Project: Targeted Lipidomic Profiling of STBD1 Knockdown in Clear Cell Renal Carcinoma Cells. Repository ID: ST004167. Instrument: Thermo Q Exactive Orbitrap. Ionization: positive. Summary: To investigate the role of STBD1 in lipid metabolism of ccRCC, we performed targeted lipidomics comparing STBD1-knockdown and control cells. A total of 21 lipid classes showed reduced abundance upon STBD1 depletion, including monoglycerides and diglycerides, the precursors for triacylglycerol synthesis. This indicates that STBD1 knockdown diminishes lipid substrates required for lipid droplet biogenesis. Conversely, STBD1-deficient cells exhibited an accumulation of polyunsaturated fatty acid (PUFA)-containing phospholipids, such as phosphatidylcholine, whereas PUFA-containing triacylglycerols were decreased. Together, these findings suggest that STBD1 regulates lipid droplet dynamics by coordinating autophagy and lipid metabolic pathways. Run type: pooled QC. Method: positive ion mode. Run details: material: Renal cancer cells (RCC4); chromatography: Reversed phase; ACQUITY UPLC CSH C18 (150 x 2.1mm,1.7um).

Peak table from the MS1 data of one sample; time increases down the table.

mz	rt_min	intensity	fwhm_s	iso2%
284.2944	1.27	1.9e5	8	-
301.3077	1.27	1.7e5	8	-
528.2720	1.27	1.6e5	9	-
310.2349	1.27	1.6e5	8	-
664.4613	1.27	1.4e5	8	-
298.3464	1.27	1.2e5	8	-
265.3425	1.27	9.4e4	6	-
233.1534	1.27	9.3e4	12	-
229.8936	1.27	8.3e4	9	-
601.3342	1.27	7.7e4	9	-
270.2425	1.27	7.6e4	12	-
226.9512	1.27	7.3e4	11	-
313.2369	1.27	6.8e4	14	-
262.2376	1.27	6.7e4	11	-
324.2871	1.29	5.6e5	8	-
286.2374	1.29	2.7e5	8	-
655.3158	1.29	2.6e5	17	-
256.2994	1.29	2.2e5	8	-
620.4361	1.29	1.8e5	8	-
660.4885	1.29	1.0e5	8	-
616.4627	1.29	9.7e4	6	-
311.2209	1.29	9.0e4	9	-
633.5711	1.29	8.8e4	6	-
448.3632	1.29	6.7e4	8	-
693.3972	1.29	6.1e4	33	-
240.2677	1.29	5.7e4	8	-
280.2633	1.29	5.6e4	25	-
277.2161	1.29	5.0e4	19	-
314.3414	1.32	6.8e5	9	-
404.3368	1.32	3.9e5	9	-
576.4106	1.32	2.9e5	9	-
611.5894	1.32	1.9e5	8	-
468.3086	1.32	1.7e5	8	-
398.2875	1.32	1.3e5	11	-
358.3676	1.32	1.2e5	9	-
318.2401	1.32	1.2e5	6	-
376.3054	1.32	1.1e5	12	-
355.2839	1.32	1.1e5	24	-
334.2140	1.32	1.0e5	5	-
263.1638	1.32	9.3e4	15	-
510.3214	1.32	6.8e4	14	-
488.3580	1.34	3.8e5	6	-
532.3845	1.34	3.5e5	8	-
272.2943	1.34	2.6e5	6	-
494.3242	1.34	2.2e5	11	-
528.4106	1.34	1.5e5	8	-
568.3400	1.34	1.2e5	9	-
301.1409	1.34	1.0e5	6	-
279.1587	1.34	9.3e4	8	-
672.4835	1.34	8.5e4	8	-
569.3427	1.34	8.2e4	5	-
699.1838	1.37	6.7e5	11	16
678.2546	1.37	5.1e5	11	9
444.3318	1.37	3.3e5	6	-
526.2930	1.37	2.9e5	8	-
328.3207	1.37	2.1e5	10	-
484.3844	1.37	1.5e5	8	-
360.3105	1.37	1.2e5	11	-
357.2742	1.37	1.2e5	6	-
352.3207	1.37	7.8e4	14	-
449.2874	1.37	6.2e4	6	-
415.2469	1.37	5.6e4	8	-
340.2478	1.37	5.6e4	6	-
478.3886	1.37	5.1e4	6	-
242.2839	1.40	6.9e5	6	-
228.2684	1.40	4.4e5	8	-
683.2098	1.40	3.2e5	11	-
427.0676	1.40	2.5e5	8	-
400.3057	1.40	2.5e5	6	-
544.3401	1.40	1.9e5	8	-
411.0934	1.40	1.7e5	8	-
214.2527	1.40	1.5e5	6	-
344.3156	1.40	1.1e5	6	-
585.2251	1.40	1.1e5	10	-
405.2610	1.40	1.0e5	8	-
440.3581	1.40	1.0e5	6	-
806.5835	1.40	8.6e4	8	-
328.3574	1.40	8.5e4	6	-
398.3265	1.40	8.2e4	10	-
297.0823	1.40	7.7e4	6	-
634.3754	1.40	5.8e4	10	-
493.3615	1.40	5.4e4	8	-
471.3796	1.40	5.3e4	8	-
415.2414	1.40	4.6e4	8	-
358.3312	1.40	4.6e4	8	-
330.3001	1.40	4.1e4	6	-
558.4030	1.40	4.1e4	8	-
522.3203	1.40	4.0e4	6	-
502.2930	1.42	3.8e5	10	-
564.2959	1.42	2.2e5	8	-
554.2881	1.42	2.1e5	6	-
547.2693	1.42	1.9e5	8	-
520.3402	1.42	1.8e5	10	-
718.5313	1.42	1.6e5	10	-
766.5313	1.42	1.5e5	11	-
356.2790	1.42	1.4e5	8	-
762.5572	1.42	1.2e5	8	-
339.2894	1.42	1.1e5	16	-
810.5573	1.42	1.0e5	10	-
383.2790	1.42	8.7e4	8	-
360.3470	1.42	7.5e4	8	-
223.0635	1.42	6.3e4	8	-
396.3320	1.42	5.6e4	6	-
501.4993	1.42	5.1e4	8	-
572.3343	1.42	4.5e4	8	-
374.3266	1.42	4.4e4	8	-
648.3901	1.42	4.4e4	8	-
711.4076	1.42	4.2e4	10	-
370.3315	1.42	4.2e4	13	-
316.3209	1.45	2.8e5	13	-
674.5054	1.45	2.1e5	10	9
891.2261	1.45	1.8e5	13	22
722.5051	1.45	1.5e5	11	-
875.2520	1.45	9.5e4	15	-
394.3292	1.45	8.5e4	13	-
392.3132	1.45	7.0e4	19	-
227.1276	1.45	6.1e4	10	-
361.2348	1.45	5.0e4	10	-
524.2990	1.45	4.9e4	11	-
1083.2688	1.45	4.8e4	13	-
361.2734	1.45	4.7e4	6	-
536.3904	1.45	4.5e4	11	-
398.3628	1.48	5.0e5	11	-
390.3365	1.48	3.2e5	8	-
530.2880	1.48	3.0e5	10	-
339.2083	1.48	2.4e5	8	-
630.4790	1.48	2.2e5	10	-
678.4789	1.48	1.6e5	11	-
870.2972	1.48	1.4e5	15	-
442.3892	1.48	1.2e5	11	-
528.3093	1.48	1.1e5	8	-
440.3288	1.48	1.1e5	8	-
570.3560	1.48	9.8e4	10	-
425.2145	1.48	8.6e4	8	-
420.3447	1.48	7.8e4	11	-
441.3311	1.48	5.9e4	13	-
478.2929	1.48	5.5e4	8	-
426.3129	1.48	4.3e4	8	-
586.4529	1.50	2.5e5	8	-
634.4530	1.50	1.8e5	10	-
302.2689	1.50	7.7e4	8	-
324.2509	1.50	6.6e4	8	-
485.3564	1.50	5.4e4	8	-
336.2299	1.50	4.4e4	8	-
383.0704	1.50	3.8e4	6	-
284.2947	1.53	6.5e5	8	-
542.4265	1.53	2.8e5	10	-
482.3244	1.53	2.5e5	10	-
590.4267	1.53	2.2e5	10	-
258.2427	1.53	9.7e4	8	-
448.3380	1.53	8.7e4	11	-
320.2560	1.53	8.4e4	10	-
492.3640	1.53	7.4e4	13	-
298.2740	1.53	6.8e4	14	-
395.2768	1.53	6.2e4	16	-
1062.3384	1.53	5.5e4	16	-
507.3693	1.53	4.5e4	11	-
493.2929	1.53	4.0e4	10	-
546.4004	1.56	2.3e5	10	-
834.6153	1.56	1.1e5	14	-
556.3039	1.56	9.8e4	8	-
463.3428	1.56	6.5e4	10	-
864.6249	1.56	4.8e4	13	-
506.4417	1.56	4.4e4	10	-
256.2633	1.59	4.4e5	15	-
498.4002	1.59	2.4e5	10	-
484.3975	1.59	9.1e4	8	-
506.2879	1.59	3.6e4	6	-
462.4152	1.61	3.1e5	9	-
468.3897	1.61	2.1e5	13	-
454.3738	1.61	2.0e5	9	-
790.5888	1.61	1.9e5	13	-
502.3739	1.61	1.8e5	11	-
316.2846	1.61	9.7e4	10	-
326.3780	1.61	7.4e4	9	-
515.3839	1.61	6.0e4	9	-
496.4211	1.61	4.7e4	18	-
527.2621	1.61	4.5e4	8	-
338.2664	1.61	3.5e4	9	-
440.3711	1.64	7.9e5	10	-
282.2790	1.64	6.1e5	10	-
746.5626	1.64	3.0e5	13	15
458.3476	1.64	1.5e5	8	-
776.5729	1.64	1.5e5	11	-
820.5996	1.64	1.1e5	9	-
546.3559	1.64	8.0e4	13	-
504.3080	1.64	5.8e4	9	-
393.3205	1.64	5.1e4	11	-
508.3398	1.64	4.4e4	13	-
298.2458	1.64	3.9e4	5	-
390.2976	1.64	3.7e4	9	-
398.2324	1.67	5.1e5	10	-
702.5364	1.67	4.7e5	13	11
732.5469	1.67	1.8e5	11	-
410.3476	1.67	1.4e5	8	-
364.8537	1.67	1.0e5	21	-
368.2197	1.67	1.0e5	8	-
318.3153	1.67	8.0e4	10	-
363.3101	1.67	6.9e4	13	-
352.2456	1.67	5.4e4	10	-
425.3666	1.67	4.9e4	6	-
250.1777	1.67	4.1e4	18	-
384.3944	1.67	3.6e4	10	-
614.4838	1.69	7.7e5	13	8
658.5101	1.69	6.8e5	13	8
352.3187	1.69	3.7e5	9	-
386.3989	1.69	2.8e5	8	-
688.5204	1.69	2.7e5	10	-
453.2286	1.69	2.5e5	43	-
670.4678	1.69	2.2e5	13	-
488.4312	1.69	1.8e5	11	-
420.2143	1.69	1.5e5	8	-
293.6437	1.69	1.1e5	6	-
532.3040	1.69	9.2e4	8	-
227.1275	1.69	7.4e4	8	-
596.3560	1.69	7.2e4	8	-
470.2516	1.69	6.9e4	6	-
510.4128	1.69	6.2e4	6	-
414.3212	1.69	5.6e4	10	-
511.2874	1.69	5.3e4	10	-
714.4938	1.69	5.0e4	8	-
578.4373	1.69	4.2e4	8	-
385.2931	1.69	4.1e4	8	-
425.1976	1.69	3.6e4	24	-
466.3868	1.72	4.6e5	10	-
330.3528	1.72	2.9e5	8	-
454.2777	1.72	1.3e5	8	-
741.2305	1.72	1.1e5	14	-
330.3100	1.72	1.1e5	6	-
692.4493	1.72	7.5e4	9	-
253.2160	1.72	5.6e4	49	-
305.2681	1.72	5.4e4	6	-
380.3370	1.72	5.2e4	11	-
319.2841	1.72	4.4e4	8	-
570.4578	1.75	8.2e5	13	8
644.4943	1.75	3.9e5	10	-
725.2567	1.75	1.9e5	17	-
530.3480	1.75	1.8e5	10	-
720.3015	1.75	1.4e5	19	-
529.3302	1.75	1.3e5	14	-
544.3629	1.75	1.3e5	6	-
352.1080	1.75	1.2e5	40	-
524.3618	1.75	1.0e5	16	-
300.3260	1.75	9.5e4	6	-
514.3770	1.75	6.2e4	22	-
663.4532	1.75	5.1e4	22	-
250.9876	1.75	4.1e4	10	-
422.3603	1.77	7.2e5	10	-
523.2458	1.77	5.8e5	8	-
302.3051	1.77	5.8e5	10	-
507.2720	1.77	4.0e5	8	-
600.4682	1.77	3.6e5	10	-
502.3160	1.77	3.0e5	11	-
390.3575	1.77	3.0e5	8	-
652.4180	1.77	7.6e4	9	-
524.3345	1.77	7.5e4	10	-
270.2142	1.77	6.9e4	35	-
400.3424	1.80	8.6e5	9	-
556.4420	1.80	4.9e5	8	-
378.3340	1.80	2.3e5	8	-
501.0865	1.80	1.8e5	6	-
356.3748	1.80	1.5e5	9	-
283.2264	1.80	6.0e4	36	-
229.1433	1.80	5.6e4	32	-
294.9515	1.80	4.8e4	16	-
482.4053	1.82	7.8e5	12	-
316.3090	1.82	5.9e5	11	-
518.3218	1.82	5.0e5	9	-
512.4159	1.82	3.5e5	11	-
371.1012	1.82	3.3e5	9	-
445.1202	1.82	3.1e5	9	-
553.2564	1.82	3.1e5	11	-
463.1305	1.82	2.8e5	9	-
223.0635	1.82	2.6e5	9	-
485.1128	1.82	2.4e5	9	-
481.3122	1.82	1.5e5	16	-
339.2891	1.82	1.4e5	9	-
580.3602	1.82	1.1e5	11	-
631.6109	1.82	1.1e5	9	-
594.3770	1.82	1.1e5	9	-
402.3577	1.82	1.1e5	8	-
314.3415	1.82	1.0e5	9	-
298.0819	1.82	9.0e4	8	-
470.3499	1.82	8.7e4	14	-
465.3783	1.82	6.0e4	11	-
341.2319	1.82	4.9e4	32	-
281.2474	1.82	4.6e4	30	-
299.0793	1.82	4.5e4	8	-
397.2009	1.85	8.2e5	9	-
576.3329	1.85	8.0e5	11	8
604.3634	1.85	7.0e5	11	16
590.3488	1.85	6.9e5	9	12
438.3789	1.85	5.7e5	11	-
575.3117	1.85	4.5e5	11	-
529.3576	1.85	3.9e5	8	-
562.3166	1.85	3.6e5	11	-
297.0823	1.85	3.0e5	8	-
529.4411	1.85	2.9e5	9	-
411.1800	1.85	2.8e5	9	-
867.5978	1.85	2.5e5	6	-
550.3508	1.85	2.5e5	9	-
307.1174	1.85	2.3e5	11	-
569.2305	1.85	2.3e5	11	-
263.1276	1.85	2.0e5	11	-
529.3660	1.85	1.9e5	8	-
480.4638	1.85	1.7e5	14	-
671.3392	1.85	1.5e5	9	-
421.3522	1.85	1.5e5	13	-
912.3434	1.85	1.4e5	14	-
432.3686	1.85	1.4e5	17	-
454.2930	1.85	1.2e5	11	-
560.3115	1.85	9.8e4	9	-
235.1479	1.85	9.7e4	8	-
527.5352	1.85	9.7e4	6	-
356.3161	1.85	8.9e4	11	-
672.5259	1.85	7.9e4	19	-
299.0614	1.85	7.7e4	6	-
628.4995	1.85	7.5e4	19	-
355.0693	1.85	6.5e4	6	-
235.2054	1.85	6.1e4	28	-
533.4902	1.85	5.8e4	8	-
395.3552	1.85	5.0e4	14	-
283.2629	1.85	4.4e4	14	-
240.2682	1.85	3.7e4	11	-
1079.7734	1.88	8.2e5	6	13
550.3751	1.88	7.9e5	9	-
544.3375	1.88	4.5e5	11	-
426.3576	1.88	4.1e5	11	-
468.3896	1.88	4.0e5	8	-
270.3153	1.88	3.2e5	8	-
566.3490	1.88	1.8e5	9	-
1057.7913	1.88	1.7e5	6	-
609.3399	1.88	1.3e5	9	-
933.2728	1.88	1.1e5	14	-
613.3518	1.88	8.9e4	8	-
601.3348	1.88	8.2e4	8	-
281.0510	1.88	7.8e4	8	-
354.4092	1.88	7.8e4	6	-
636.4790	1.88	5.9e4	11	-
589.3277	1.90	3.4e5	11	-
242.2839	1.90	3.2e5	8	-
256.2996	1.90	3.2e5	8	-
583.3244	1.90	2.1e5	9	-
917.2988	1.90	1.7e5	16	-
341.3048	1.90	9.1e4	20	-
408.2870	1.90	8.4e4	6	-
726.2602	1.90	8.4e4	19	-
658.4056	1.90	7.3e4	9	-
584.4737	1.90	6.2e4	24	-
376.3185	1.93	5.2e5	9	-
480.3086	1.93	5.1e5	16	-
312.3258	1.93	4.1e5	17	-
410.3239	1.93	3.2e5	8	-
636.4233	1.93	3.1e5	13	-
377.3257	1.93	2.6e5	13	-
424.3632	1.93	2.4e5	11	-
336.3258	1.93	2.2e5	9	-
392.3130	1.93	2.0e5	11	-
394.3527	1.93	1.8e5	13	-
407.3357	1.93	1.1e5	9	-
366.2979	1.93	1.1e5	6	-
469.3418	1.93	9.6e4	9	-
392.2924	1.93	9.2e4	6	-
241.1795	1.93	5.1e4	33	-
313.2372	1.93	4.6e4	16	-
508.3036	1.96	3.2e5	9	-
509.3344	1.96	3.2e5	9	-
486.3462	1.96	2.7e5	9	-
372.3470	1.96	1.6e5	9	-
531.3159	1.96	1.6e5	8	-
526.3143	1.96	1.5e5	11	-
676.3125	1.96	1.2e5	9	-
1109.3406	1.96	1.1e5	13	-
333.2996	1.96	1.1e5	11	-
390.2764	1.96	8.0e4	9	-
1104.3854	1.96	6.6e4	13	-
388.3781	1.96	4.8e4	6	-
475.2881	1.96	3.6e4	16	-
352.3208	1.98	5.3e5	11	-
374.3028	1.98	4.5e5	11	-
363.3102	1.98	1.6e5	8	-
418.3675	1.98	1.0e5	13	-
1318.6606	1.98	9.4e4	8	-
540.4470	1.98	9.0e4	27	-
380.3369	1.98	8.9e4	8	-
283.1904	1.98	5.6e4	16	-
385.2932	1.98	5.4e4	11	-
367.2840	1.98	5.2e4	9	-
697.3621	2.01	8.8e5	9	11
695.3586	2.01	4.3e5	9	-
977.4367	2.01	3.4e5	6	-
1290.6312	2.01	3.3e5	8	33
680.3472	2.01	3.0e5	9	-
581.2421	2.01	2.8e5	11	-
1311.5608	2.01	2.0e5	8	26
480.3450	2.01	2.0e5	9	-
344.3521	2.01	1.8e5	9	-
620.9346	2.01	1.6e5	9	-
666.4341	2.01	1.6e5	13	-
1273.6045	2.01	1.3e5	8	-
